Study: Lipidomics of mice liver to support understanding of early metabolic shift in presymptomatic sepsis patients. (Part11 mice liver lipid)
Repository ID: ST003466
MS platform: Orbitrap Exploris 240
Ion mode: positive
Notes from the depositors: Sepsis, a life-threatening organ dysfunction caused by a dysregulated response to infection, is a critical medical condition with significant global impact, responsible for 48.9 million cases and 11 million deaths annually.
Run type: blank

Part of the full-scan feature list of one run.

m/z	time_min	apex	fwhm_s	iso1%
229.180	17.28	5.0e4	44	-
832.606	17.29	5.3e4	5	-
695.520	17.29	4.9e4	7	-
894.848	17.30	1.1e5	7	62
718.533	17.30	6.9e4	3	-
905.660	17.30	6.5e4	7	-
899.804	17.30	6.2e4	7	83
565.855	17.30	6.2e4	44	-
934.026	17.30	5.4e4	6	-
573.441	17.30	5.0e4	20	-
267.132	17.30	4.9e4	24	-
765.227	17.31	6.1e4	5	-
731.037	17.31	5.0e4	11	-
372.102	17.31	4.7e4	15	-
406.389	17.31	4.6e4	18	-
759.673	17.32	6.1e4	7	-
551.345	17.32	5.4e4	19	-
799.589	17.32	4.9e4	5	-
692.836	17.33	5.0e4	12	-
529.414	17.33	4.8e4	15	-
806.595	17.34	6.7e4	3	-
779.575	17.34	6.6e4	5	-
1076.764	17.34	6.2e4	13	-
236.167	17.34	4.8e4	5	-
795.583	17.35	6.1e4	11	-
953.042	17.35	5.2e4	8	-
665.461	17.35	4.6e4	24	-
723.582	17.36	5.3e4	57	-
770.564	17.37	5.1e4	3	-
788.579	17.37	4.7e4	11	96
624.138	17.38	9.0e4	34	-
981.597	17.38	4.8e4	16	-
513.824	17.38	4.7e4	6	-
755.552	17.40	6.6e4	3	-
1101.315	17.40	5.4e4	15	-
615.454	17.40	5.2e4	27	-
1091.743	17.40	5.1e4	16	-
797.583	17.40	4.9e4	5	-
1071.792	17.40	4.6e4	4	-
557.348	17.41	6.4e4	70	-
